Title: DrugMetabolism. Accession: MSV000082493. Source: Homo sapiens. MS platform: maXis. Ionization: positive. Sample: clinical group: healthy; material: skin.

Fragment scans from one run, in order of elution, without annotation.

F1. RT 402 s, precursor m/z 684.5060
684.5065:100 | 175.1297:86 | 117.0882:68 | 227.2006:39 | 108.0823:33 | 681.5523:29 | 233.1758:27 | 115.0733:25 | 99.0789:20 | 228.2038:17 | 682.5613:17 | 157.1178:17 | 87.0398:14 | 366.1434:14

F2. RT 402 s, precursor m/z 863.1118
859.0813:100 | 215.1424:91 | 859.5837:81 | 157.1209:76 | 186.1233:74 | 244.1620:72 | 737.5004:64 | 621.4194:62 | 117.0881:60 | 273.1947:57 | 302.2056:52 | 175.1325:51 | 389.2582:50 | 505.3395:48

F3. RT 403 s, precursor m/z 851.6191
175.1298:100 | 233.1746:99 | 117.0872:79 | 137.1039:67 | 166.1267:55 | 204.1513:52 | 99.0764:48 | 157.1205:41 | 291.2161:39 | 108.0815:38 | 115.0719:35 | 262.1970:34 | 87.0384:34 | 195.1468:33

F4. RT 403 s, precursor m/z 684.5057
175.1307:100 | 117.0884:91 | 227.1964:80 | 684.5083:77 | 681.5605:73 | 233.1736:44 | 108.0823:41 | 137.1060:40 | 166.1262:33 | 291.2163:31 | 349.2592:24 | 366.1395:23 | 157.1268:21 | 682.5638:20

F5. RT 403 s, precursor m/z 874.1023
874.1021:100 | 872.5927:9 | 871.6284:8 | 871.1232:7 | 872.1210:4 | 679.4462:2 | 563.3821:2 | 870.6204:2 | 447.2897:2 | 157.1183:2 | 273.1910:2 | 117.0875:2 | 505.3404:2 | 360.2486:2

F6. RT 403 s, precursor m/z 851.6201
175.1305:100 | 117.0870:64 | 233.1732:60 | 262.1962:57 | 291.2135:48 | 157.1192:43 | 108.0823:41 | 166.1239:39 | 87.0370:35 | 204.1501:31 | 137.1039:30 | 215.1606:28 | 115.0707:25 | 234.1763:25

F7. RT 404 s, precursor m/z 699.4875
699.4835:100 | 697.5633:43 | 697.9779:39 | 117.0897:37 | 467.3103:35 | 215.1434:33 | 157.0988:29 | 186.1257:29 | 247.8302:28 | 137.1049:26 | 409.2744:25 | 409.7716:25 | 400.2571:23 | 621.4164:23

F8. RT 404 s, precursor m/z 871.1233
871.1221:100 | 867.6183:58 | 621.4147:47 | 737.5015:42 | 175.1314:39 | 447.2969:37 | 868.6129:34 | 215.1474:33 | 679.4582:33 | 563.3734:32 | 795.5450:27 | 389.2651:24 | 244.1670:23 | 273.1892:21

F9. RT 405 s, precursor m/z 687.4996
117.0879:100 | 175.1313:90 | 108.0823:64 | 233.1734:44 | 99.0767:38 | 115.0704:35 | 173.1522:35 | 87.0393:33 | 166.1229:33 | 137.1053:30 | 214.1543:24 | 291.2177:20 | 157.1235:19 | 115.1068:18

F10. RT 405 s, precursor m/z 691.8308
175.1312:100 | 137.1039:79 | 117.0871:76 | 195.8035:50 | 233.1757:40 | 166.1260:32 | 157.1194:29 | 118.0902:23 | 224.1660:22 | 115.0724:21 | 389.2440:21 | 108.0819:21 | 215.1450:19 | 204.1572:18

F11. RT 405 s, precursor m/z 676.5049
365.1353:100 | 337.1049:31 | 117.0873:27 | 366.1411:16 | 115.1066:12 | 175.1290:10 | 233.1721:9 | 338.1064:7 | 173.1502:6 | 173.1144:5 | 413.3698:5 | 307.2575:4 | 367.1481:4 | 195.1570:4

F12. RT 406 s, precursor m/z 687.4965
175.1305:100 | 117.0865:99 | 233.1755:52 | 214.1544:40 | 108.0824:40 | 173.1507:40 | 137.1030:35 | 115.0724:34 | 99.0763:26 | 166.1264:22 | 81.0259:21 | 115.1079:21 | 243.1750:19 | 185.1358:17

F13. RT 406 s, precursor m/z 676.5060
365.1354:100 | 337.1042:77 | 175.1323:37 | 117.0876:31 | 173.1506:21 | 115.1049:18 | 366.1385:15 | 233.1788:11 | 231.1927:11 | 338.1111:9 | 176.1361:9 | 115.0683:9 | 673.5065:8 | 157.1207:7

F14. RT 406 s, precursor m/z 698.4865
698.4873:100 | 467.3095:10 | 186.1204:7 | 248.1654:6 | 696.5107:5 | 467.8054:5 | 695.5580:5 | 696.0115:5 | 157.1022:5 | 563.3802:5 | 267.1731:5 | 247.8319:4 | 99.0733:4 | 117.0877:4

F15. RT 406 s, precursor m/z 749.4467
749.4506:100 | 227.2006:7 | 283.2625:7 | 228.2025:5 | 117.0876:3 | 187.0723:3 | 745.5134:3 | 423.3670:3 | 253.2152:3 | 133.0849:3 | 475.2787:2 | 746.4973:2 | 451.8702:2 | 745.5477:2

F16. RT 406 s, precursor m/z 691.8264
175.1316:100 | 117.0880:70 | 233.1738:64 | 108.0819:63 | 195.1490:60 | 166.1278:48 | 186.1222:39 | 137.1055:38 | 173.1538:38 | 157.1205:34 | 215.1525:33 | 679.4485:32 | 505.3394:31 | 273.1849:30

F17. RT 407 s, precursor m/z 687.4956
175.1308:100 | 117.0875:95 | 214.1535:57 | 108.0819:53 | 173.1519:51 | 233.1737:40 | 243.1776:33 | 115.0717:31 | 115.1084:29 | 137.1038:29 | 101.0924:25 | 185.1336:24 | 99.0763:23 | 291.2141:22

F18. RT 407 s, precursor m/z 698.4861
698.4857:100 | 247.8292:6 | 467.3134:5 | 696.5015:5 | 438.2907:4 | 244.1648:4 | 696.0038:4 | 380.2416:3 | 186.1232:3 | 525.3523:3 | 215.1453:3 | 389.2543:3 | 496.3325:3 | 496.8334:3

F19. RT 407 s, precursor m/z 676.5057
365.1357:100 | 337.1038:60 | 117.0879:51 | 175.1306:29 | 173.1518:29 | 115.1096:27 | 366.1414:17 | 233.1737:13 | 338.1037:9 | 101.0903:6 | 291.2174:6 | 176.1317:6 | 231.1875:5 | 174.1554:5

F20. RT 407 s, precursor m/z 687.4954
117.0870:100 | 214.1549:80 | 175.1313:74 | 173.1518:66 | 108.0820:55 | 233.1755:53 | 115.1084:51 | 137.1053:39 | 185.1337:33 | 243.1744:33 | 99.0783:26 | 115.0730:26 | 166.1257:26 | 272.1972:24

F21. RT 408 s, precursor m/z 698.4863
698.4858:100 | 247.8302:7 | 696.5070:7 | 696.0074:5 | 173.1517:5 | 496.3343:4 | 244.1653:4 | 305.8728:4 | 215.1385:4 | 438.2929:4 | 117.0884:3 | 267.1727:3 | 525.3615:3 | 496.8383:3

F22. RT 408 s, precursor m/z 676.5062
365.1366:100 | 337.1072:51 | 173.1518:38 | 115.1083:35 | 117.0872:34 | 175.1332:31 | 366.1425:15 | 233.1773:15 | 349.2595:9 | 159.1337:6 | 99.0758:5 | 174.1528:5 | 291.2215:5 | 338.1073:4

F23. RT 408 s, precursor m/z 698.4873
698.4866:100 | 186.1235:5 | 696.0034:5 | 81.0265:4 | 247.8306:4 | 115.1060:4 | 173.1514:4 | 214.1556:4 | 696.5080:3 | 467.3118:3 | 243.1752:3 | 193.1552:3 | 438.2877:3 | 267.1767:2

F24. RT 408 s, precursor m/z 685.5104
117.0866:100 | 233.1721:71 | 173.1528:69 | 175.1318:68 | 214.1544:68 | 185.1298:41 | 115.0718:36 | 81.0250:36 | 243.1750:34 | 115.1102:27 | 101.0912:25 | 137.1035:24 | 166.1233:23 | 108.0836:19

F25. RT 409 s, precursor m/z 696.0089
696.0081:100 | 389.2532:95 | 99.0803:74 | 117.0871:67 | 467.3066:65 | 525.3503:56 | 214.1550:55 | 272.1984:51 | 313.1999:51 | 227.1967:49 | 447.2836:47 | 693.5554:47 | 115.1067:47 | 679.4596:47

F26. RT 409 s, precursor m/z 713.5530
713.5558:100 | 710.8076:9 | 711.5659:7 | 710.4713:6 | 117.0885:5 | 711.1413:5 | 186.1253:5 | 227.1998:4 | 709.5609:4 | 101.0916:3 | 215.1518:3 | 563.3744:3 | 711.8029:3 | 99.0777:3

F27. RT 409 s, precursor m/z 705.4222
705.4180:100 | 365.1374:64 | 227.1987:16 | 283.2622:13 | 117.0865:12 | 173.1511:10 | 175.1297:10 | 115.0704:9 | 366.1373:8 | 703.5102:7 | 290.1550:7 | 186.1240:5 | 215.1463:5 | 224.1716:4

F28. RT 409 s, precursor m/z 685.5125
175.1321:100 | 117.0874:93 | 173.1519:73 | 233.1736:68 | 214.1565:48 | 115.1066:45 | 101.0907:33 | 108.0822:32 | 185.1322:30 | 231.1959:28 | 291.2161:27 | 81.0266:26 | 115.0709:26 | 243.1777:24

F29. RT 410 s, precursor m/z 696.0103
696.0092:100 | 496.3275:92 | 525.3494:82 | 693.5620:81 | 117.0871:74 | 313.1959:71 | 380.2457:65 | 99.0767:63 | 467.3108:63 | 409.2690:61 | 233.1738:59 | 693.6271:59 | 173.1527:57 | 429.2746:52

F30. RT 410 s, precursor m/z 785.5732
785.5757:100 | 781.6201:17 | 108.0807:8 | 698.9993:7 | 698.4860:7 | 175.1208:6 | 309.2887:6 | 783.5327:6 | 236.1631:5 | 782.5935:5 | 766.4476:5 | 243.1633:5 | 441.2504:5 | 621.4039:5

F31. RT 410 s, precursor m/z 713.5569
713.5523:100 | 711.5825:12 | 710.8004:5 | 710.4832:5 | 117.0874:4 | 175.1307:4 | 173.1508:4 | 228.2038:3 | 157.1202:3 | 711.1331:3 | 244.1647:3 | 99.0785:2 | 621.4172:2 | 710.5643:2

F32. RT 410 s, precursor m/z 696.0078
467.3138:100 | 438.2884:96 | 227.2041:93 | 186.1256:83 | 696.0147:79 | 409.2708:65 | 621.4113:62 | 108.0811:57 | 214.1597:56 | 215.1515:53 | 525.3454:53 | 554.3813:50 | 175.1284:50 | 233.1727:46

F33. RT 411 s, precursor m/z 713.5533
713.5543:100 | 711.5734:18 | 117.0854:9 | 711.1364:9 | 710.4742:8 | 710.8068:7 | 175.1334:6 | 679.4716:6 | 711.4738:6 | 505.3312:5 | 99.0767:4 | 233.1747:4 | 447.2940:4 | 337.9078:4

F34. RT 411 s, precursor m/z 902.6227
902.6227:100 | 899.6544:26 | 900.6318:20 | 563.3764:7 | 447.2928:7 | 175.1307:6 | 899.1331:5 | 737.5291:5 | 108.0872:5 | 215.1377:4 | 900.2914:4 | 899.9582:4 | 455.3122:4 | 505.3209:4

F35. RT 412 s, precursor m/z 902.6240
902.6221:100 | 899.6444:25 | 900.6434:18 | 900.1398:7 | 175.1298:5 | 796.5538:4 | 899.1392:4 | 505.3311:4 | 795.5411:4 | 157.1257:4 | 899.9529:4 | 186.1238:4 | 447.2915:3 | 327.1848:3

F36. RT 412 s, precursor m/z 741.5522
741.5468:100 | 738.5869:7 | 433.2984:6 | 738.3973:6 | 739.5588:5 | 723.6086:4 | 387.2232:4 | 175.1293:4 | 739.2701:3 | 227.1963:3 | 231.0343:3 | 283.2656:3 | 89.0536:3 | 349.8652:3

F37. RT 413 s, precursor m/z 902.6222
902.6240:100 | 900.6434:13 | 899.6487:13 | 900.1306:5 | 175.1313:4 | 233.1731:4 | 186.1220:4 | 621.4141:3 | 900.2885:3 | 853.5902:3 | 891.6415:3 | 898.6317:3 | 445.2775:3 | 332.2281:2

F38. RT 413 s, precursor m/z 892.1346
888.0988:100 | 888.6034:77 | 244.1668:42 | 175.1299:38 | 505.3326:38 | 186.1214:37 | 331.2253:32 | 185.1178:31 | 117.0878:31 | 679.4614:29 | 233.1747:25 | 621.4227:24 | 115.0726:24 | 795.5409:23

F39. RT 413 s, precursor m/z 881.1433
175.1328:100 | 233.1753:95 | 117.0878:73 | 157.1222:67 | 291.2138:63 | 137.1048:56 | 115.0722:50 | 217.1038:46 | 262.1939:44 | 99.0748:35 | 166.1280:30 | 204.1539:28 | 101.0940:26 | 407.3035:25

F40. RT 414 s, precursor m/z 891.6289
888.0928:100 | 888.6071:92 | 117.0878:79 | 887.5953:77 | 273.1903:69 | 621.4156:63 | 233.1736:60 | 505.3332:48 | 175.1348:44 | 447.2979:43 | 680.4702:39 | 157.1202:39 | 563.3828:38 | 889.1022:36

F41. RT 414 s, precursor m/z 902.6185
902.6241:100 | 900.6514:9 | 900.1460:8 | 899.6421:6 | 233.1713:3 | 447.2907:3 | 621.4269:3 | 795.5455:3 | 563.3820:3 | 117.0879:2 | 505.3340:2 | 796.5510:2 | 115.0706:2 | 215.1435:2

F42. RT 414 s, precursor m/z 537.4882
537.4885:100 | 489.8082:49 | 426.7980:23 | 179.1408:23 | 125.1274:21 | 282.2782:21 | 518.4913:19 | 262.2511:18 | 471.8076:18 | 408.7894:16 | 490.7987:15 | 95.0848:14 | 97.0977:14 | 133.1023:12

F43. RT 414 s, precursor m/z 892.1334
244.1655:100 | 273.1861:87 | 302.2051:81 | 888.6056:79 | 505.3349:76 | 888.0984:76 | 186.1208:74 | 215.1441:70 | 447.3001:53 | 621.4154:53 | 233.1723:49 | 243.1575:48 | 737.5034:46 | 331.2321:44

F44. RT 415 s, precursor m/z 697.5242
697.5261:100 | 438.2881:16 | 175.1290:9 | 525.3443:9 | 233.1733:8 | 496.3290:8 | 186.1197:8 | 695.5359:8 | 267.1783:8 | 554.3652:7 | 447.2902:7 | 467.8105:7 | 694.5626:7 | 117.0878:7

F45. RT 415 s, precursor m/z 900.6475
900.6440:100 | 175.1294:35 | 679.4663:26 | 157.1168:25 | 563.3817:24 | 215.1417:23 | 264.1815:19 | 389.2636:18 | 795.5560:18 | 505.3369:16 | 853.5778:16 | 619.4050:15 | 680.4639:14 | 195.1521:14

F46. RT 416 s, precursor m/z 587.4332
117.0899:100 | 108.0826:68 | 558.0169:52 | 175.1288:48 | 233.1732:48 | 87.0386:41 | 99.0767:29 | 166.1272:23 | 157.1212:21 | 115.0707:19 | 137.1041:16 | 79.0587:14 | 149.0584:14 | 101.0919:14

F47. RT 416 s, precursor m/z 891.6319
186.1225:100 | 244.1659:94 | 175.1317:76 | 888.0983:74 | 215.1440:74 | 302.2094:65 | 117.0867:64 | 273.1873:60 | 737.5065:59 | 563.3763:52 | 679.4612:50 | 887.6102:50 | 157.1189:48 | 447.3046:48

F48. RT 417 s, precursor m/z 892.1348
244.1656:100 | 117.0881:85 | 186.1223:78 | 273.1867:75 | 215.1439:69 | 175.1304:68 | 233.1741:68 | 679.4610:58 | 302.2088:54 | 737.5064:53 | 389.2533:47 | 505.3364:46 | 360.2549:43 | 563.3738:41

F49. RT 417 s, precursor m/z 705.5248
365.1356:100 | 117.0871:62 | 115.1060:43 | 175.1311:43 | 233.1741:31 | 173.1489:31 | 283.2601:28 | 366.1405:20 | 227.1971:14 | 195.1470:11 | 99.0784:11 | 176.1341:11 | 204.1496:9 | 232.1123:9

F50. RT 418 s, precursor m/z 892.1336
215.1436:100 | 244.1654:99 | 273.1877:96 | 621.4199:90 | 117.0872:88 | 302.2070:72 | 186.1219:67 | 679.4579:67 | 331.2282:64 | 175.1309:63 | 505.3360:61 | 447.2940:60 | 737.4996:58 | 389.2620:57

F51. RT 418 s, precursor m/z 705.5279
117.0871:100 | 365.1380:93 | 175.1299:66 | 173.1513:50 | 115.1074:31 | 233.1721:29 | 227.1941:18 | 366.1420:16 | 101.0899:14 | 115.0703:14 | 283.2632:13 | 166.1281:12 | 203.1656:12 | 174.1564:12

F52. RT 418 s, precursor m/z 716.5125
173.1514:100 | 115.1074:90 | 214.1548:71 | 185.1346:66 | 243.1790:57 | 117.0889:42 | 713.5445:38 | 81.0272:35 | 175.1310:29 | 233.1768:27 | 231.1956:27 | 283.2695:19 | 371.2419:18 | 714.5035:16

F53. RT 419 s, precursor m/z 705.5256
117.0871:100 | 173.1500:59 | 365.1396:49 | 175.1300:38 | 233.1733:31 | 115.1092:30 | 137.1039:14 | 366.1384:14 | 118.0899:12 | 101.0922:12 | 115.0714:11 | 283.2668:10 | 349.2596:9 | 291.2129:8

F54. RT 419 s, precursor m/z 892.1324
273.1856:100 | 186.1228:88 | 244.1641:73 | 888.6456:73 | 679.4626:69 | 175.1320:67 | 117.0877:63 | 737.4994:61 | 233.1739:57 | 447.2929:53 | 505.3368:51 | 563.3799:48 | 795.5441:46 | 302.2098:46

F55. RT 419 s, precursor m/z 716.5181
173.1511:100 | 117.0873:88 | 214.1541:65 | 185.1318:62 | 243.1745:49 | 115.1104:45 | 233.1733:33 | 231.1908:31 | 713.5439:27 | 272.7009:25 | 429.2878:25 | 101.0909:24 | 291.2174:21 | 272.1945:19

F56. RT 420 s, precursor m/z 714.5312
173.1529:100 | 115.1069:61 | 214.1582:55 | 243.1745:52 | 231.1927:42 | 81.0276:39 | 185.1368:37 | 429.2911:28 | 175.1322:26 | 233.1743:26 | 289.2372:25 | 174.1516:23 | 291.2201:21 | 108.0806:20

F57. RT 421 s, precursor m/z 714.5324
214.1544:100 | 173.1536:93 | 115.1070:63 | 185.1348:50 | 243.1742:41 | 233.1707:24 | 272.1989:22 | 175.1288:20 | 244.1688:15 | 601.4319:15 | 231.1942:14 | 291.2127:13 | 301.2180:12 | 185.1138:12

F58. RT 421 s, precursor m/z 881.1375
175.1314:100 | 233.1742:91 | 204.1532:45 | 117.0861:45 | 291.2190:43 | 108.0818:39 | 115.0720:35 | 262.1949:32 | 137.1044:28 | 195.1469:28 | 166.1291:26 | 101.0922:21 | 349.2594:18 | 541.3909:17

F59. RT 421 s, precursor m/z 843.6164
843.6203:100 | 839.6263:5 | 117.0881:5 | 255.2294:5 | 175.1284:4 | 159.1259:4 | 291.2096:4 | 227.1989:4 | 311.1548:3 | 840.5829:3 | 171.1081:3 | 174.1180:3 | 807.4643:3 | 409.1241:3

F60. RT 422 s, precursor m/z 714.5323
214.1554:100 | 173.1532:88 | 115.1082:69 | 243.1760:64 | 185.1311:36 | 272.2020:31 | 711.4421:30 | 81.0266:30 | 231.1972:27 | 301.2149:25 | 283.2596:22 | 117.0883:21 | 233.1703:21 | 186.1239:20

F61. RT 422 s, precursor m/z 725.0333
663.4561:100 | 607.3884:80 | 552.3292:52 | 551.3304:48 | 664.4580:37 | 725.0234:36 | 495.2769:31 | 608.4001:26 | 214.1525:25 | 195.1460:23 | 439.2014:22 | 117.0848:19 | 575.4007:19 | 173.1463:19

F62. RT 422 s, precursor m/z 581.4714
581.4742:100 | 411.3587:11 | 395.3745:6 | 578.6562:6 | 412.3630:5 | 579.6675:4 | 579.4861:4 | 558.0136:3 | 318.2090:2 | 413.3855:2 | 572.0148:2 | 476.0014:2 | 227.2066:2 | 500.0135:1

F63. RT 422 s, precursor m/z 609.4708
609.4700:100 | 224.1647:6 | 241.2168:6 | 357.2028:5 | 259.1842:5 | 214.1250:5 | 241.1817:5 | 606.5213:5 | 162.0811:4 | 175.1285:4 | 319.1992:4 | 607.4852:4 | 193.7731:4 | 215.1554:3

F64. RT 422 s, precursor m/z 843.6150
843.6189:100 | 841.6243:4 | 323.1770:3 | 215.1443:3 | 841.4423:2 | 841.5911:2 | 145.0880:2 | 841.5128:2 | 274.1701:2 | 841.0888:2 | 301.7037:2 | 805.3013:2 | 840.6542:2 | 186.1175:2

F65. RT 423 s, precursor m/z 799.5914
799.5881:100 | 255.2340:11 | 796.6418:9 | 797.5557:6 | 175.1346:5 | 467.3177:4 | 517.3475:4 | 795.5316:4 | 796.5448:4 | 157.1185:3 | 333.2137:3 | 129.0884:3 | 247.8274:3 | 737.5126:3

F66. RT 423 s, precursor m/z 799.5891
799.5925:100 | 255.2314:16 | 795.6361:8 | 256.2345:5 | 797.5530:4 | 797.6153:4 | 175.1356:3 | 227.1973:3 | 524.8485:3 | 796.6266:3 | 117.0859:3 | 796.5403:3 | 379.7370:2 | 758.0444:2

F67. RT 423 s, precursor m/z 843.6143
843.6146:100 | 227.1992:6 | 841.5596:4 | 228.1982:4 | 407.0088:3 | 381.2775:3 | 365.1441:3 | 506.3156:3 | 839.6505:3 | 840.0622:3 | 166.1172:3 | 800.7225:2 | 840.6562:2 | 841.6340:2

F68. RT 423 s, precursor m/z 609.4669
609.4732:100 | 117.0882:24 | 157.1168:13 | 175.1342:13 | 606.4355:12 | 507.3089:11 | 99.0751:11 | 108.0838:11 | 115.0732:11 | 233.1764:11 | 607.3914:11 | 525.3622:11 | 299.2052:10 | 387.7187:10

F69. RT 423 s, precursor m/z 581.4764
581.4748:100 | 579.4968:15 | 262.2534:11 | 395.3655:11 | 263.2533:6 | 411.3609:6 | 558.0239:5 | 159.1145:4 | 578.6750:4 | 365.1464:4 | 562.5406:3 | 564.5374:3 | 413.3884:3 | 396.3694:3

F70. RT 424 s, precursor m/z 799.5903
799.5917:100 | 255.2306:6 | 796.6410:5 | 248.1633:4 | 175.1304:3 | 797.5416:3 | 117.0916:3 | 757.3286:3 | 159.1455:2 | 467.8103:2 | 729.0010:2 | 797.6149:2 | 305.8755:2 | 458.3194:2

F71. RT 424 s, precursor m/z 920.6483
917.1155:100 | 916.6143:74 | 917.6234:66 | 186.1243:44 | 360.2544:44 | 795.5522:37 | 917.7084:37 | 445.2732:33 | 175.1301:27 | 389.2579:24 | 918.1022:21 | 157.1187:20 | 273.1859:20 | 851.5722:19

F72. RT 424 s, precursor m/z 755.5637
755.5645:100 | 751.6043:12 | 753.6180:10 | 753.5463:10 | 227.1970:6 | 255.2366:5 | 207.0130:5 | 752.5709:5 | 405.2946:5 | 177.1140:5 | 262.0231:5 | 331.1524:5 | 348.1941:5 | 736.4316:5

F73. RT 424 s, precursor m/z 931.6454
931.6389:100 | 929.6627:11 | 929.1622:10 | 115.0705:7 | 928.6472:7 | 929.7291:6 | 447.2707:6 | 796.5753:6 | 87.0403:5 | 273.1823:4 | 224.1602:4 | 459.2988:4 | 927.7104:4 | 928.1375:4

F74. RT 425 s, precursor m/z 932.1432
932.1411:100 | 930.6375:36 | 929.6730:16 | 930.1721:12 | 929.1570:10 | 928.1295:8 | 347.2072:5 | 928.6603:5 | 273.1866:5 | 281.2493:5 | 929.0791:5 | 360.7495:4 | 738.4839:4 | 563.3669:4

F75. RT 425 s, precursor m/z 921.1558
917.1246:100 | 918.1241:49 | 117.0881:44 | 244.1659:43 | 917.7005:42 | 917.6315:36 | 175.1280:33 | 273.1834:32 | 916.6165:30 | 331.2122:30 | 233.1747:28 | 735.4792:28 | 677.4398:27 | 157.0997:26

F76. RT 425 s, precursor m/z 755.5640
755.5618:100 | 752.6215:13 | 751.6010:9 | 255.2340:8 | 175.1293:5 | 754.0214:5 | 753.5956:5 | 297.2433:5 | 421.3586:5 | 258.0443:4 | 738.4306:4 | 217.1268:3 | 399.0368:3 | 261.0607:3

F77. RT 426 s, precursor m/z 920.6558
917.1257:100 | 117.0884:69 | 917.6280:68 | 917.6840:44 | 215.1450:43 | 186.1205:37 | 916.6281:36 | 233.1758:35 | 175.1343:35 | 331.2317:34 | 795.5491:32 | 302.2080:31 | 563.3776:29 | 99.0763:29

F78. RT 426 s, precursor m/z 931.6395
931.6437:100 | 929.6657:11 | 929.1475:9 | 927.6935:4 | 331.2291:4 | 621.4339:4 | 185.1139:4 | 795.5381:4 | 215.1461:3 | 928.6599:3 | 679.4739:3 | 737.5122:3 | 928.1591:3 | 133.0822:3

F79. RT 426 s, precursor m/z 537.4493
537.4490:100 | 489.8034:14 | 282.2795:9 | 381.8027:8 | 426.8034:7 | 299.3079:7 | 507.8502:6 | 408.7986:5 | 295.0656:4 | 336.8040:4 | 534.4495:4 | 281.2992:4 | 416.8098:4 | 117.0890:3

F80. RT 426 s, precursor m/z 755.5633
755.5665:100 | 255.2286:15 | 752.5641:5 | 753.5004:5 | 754.0375:5 | 751.6119:5 | 117.0862:4 | 267.2338:4 | 227.2037:3 | 257.1805:3 | 551.3394:3 | 751.5752:3 | 426.3414:3 | 753.5756:3

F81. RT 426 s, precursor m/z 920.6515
916.6207:100 | 917.1163:73 | 302.2067:71 | 917.6281:69 | 273.1866:53 | 244.1666:51 | 175.1316:41 | 157.1197:37 | 795.5428:36 | 117.0879:33 | 331.2301:33 | 447.2918:32 | 233.1730:30 | 505.3302:28

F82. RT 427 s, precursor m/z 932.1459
932.1448:100 | 930.6392:21 | 929.1629:12 | 929.6627:8 | 186.1235:6 | 930.1779:5 | 563.3751:4 | 928.1600:3 | 447.2919:3 | 157.1209:3 | 795.5178:2 | 929.5751:2 | 235.1571:2 | 854.6072:2

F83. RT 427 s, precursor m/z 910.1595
175.1323:100 | 117.0877:76 | 233.1730:74 | 108.0826:48 | 291.2180:47 | 349.2524:27 | 320.2359:24 | 195.1446:23 | 115.0719:23 | 262.1899:21 | 166.1303:20 | 157.1217:19 | 908.6462:18 | 101.0930:17

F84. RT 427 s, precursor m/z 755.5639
755.5619:100 | 255.2332:16 | 736.6097:6 | 753.5517:6 | 752.6079:5 | 549.3821:4 | 256.2148:4 | 751.5981:4 | 262.2509:3 | 669.4390:3 | 736.5536:3 | 105.0297:3 | 193.1324:3 | 207.1777:3

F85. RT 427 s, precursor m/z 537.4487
537.4501:100 | 489.8066:25 | 282.2770:8 | 490.8031:7 | 299.3078:6 | 381.7986:6 | 354.8045:6 | 426.7964:5 | 408.7872:5 | 535.3307:5 | 363.7877:5 | 472.7888:5 | 408.2070:4 | 227.1056:4

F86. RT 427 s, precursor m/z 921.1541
273.1862:100 | 244.1650:66 | 215.1444:57 | 117.0879:47 | 447.2974:45 | 563.3805:44 | 233.1777:43 | 175.1334:39 | 917.1262:39 | 917.6163:38 | 302.2065:38 | 99.0766:37 | 621.4161:36 | 157.1170:35

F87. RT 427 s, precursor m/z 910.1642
175.1291:100 | 233.1707:65 | 99.0768:58 | 137.1032:50 | 117.0873:48 | 291.2209:47 | 157.1200:45 | 166.1298:31 | 378.7785:31 | 291.7186:29 | 262.1996:29 | 159.1371:27 | 224.1690:27 | 101.0930:27

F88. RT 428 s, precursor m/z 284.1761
261.8929:100 | 279.9056:95 | 233.8987:52 | 243.8869:50 | 263.8855:36 | 220.8699:35 | 133.0827:28 | 251.9160:26 | 89.0536:23 | 199.9848:19 | 277.9059:18 | 280.8924:17 | 281.9063:17 | 174.1028:17

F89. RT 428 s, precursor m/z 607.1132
108.0812:100 | 175.1307:67 | 117.0878:62 | 115.0735:42 | 227.1943:25 | 605.5179:23 | 137.1004:21 | 166.1286:21 | 411.3600:21 | 337.1050:18 | 87.0397:18 | 157.1201:17 | 365.1363:17 | 233.1800:16

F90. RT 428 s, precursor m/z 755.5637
755.5638:100 | 752.6093:14 | 255.2308:13 | 411.3611:11 | 751.6072:11 | 753.4949:6 | 753.5383:6 | 365.1407:5 | 386.3164:5 | 251.1844:5 | 309.2781:5 | 592.5681:4 | 256.2303:4 | 239.2552:4

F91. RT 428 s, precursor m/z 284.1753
261.8913:100 | 279.9032:72 | 233.8964:53 | 215.8891:36 | 244.8835:35 | 133.0827:35 | 148.9603:30 | 89.0550:30 | 262.8960:30 | 263.8971:29 | 252.9135:27 | 251.9042:25 | 243.8769:22 | 183.0964:19
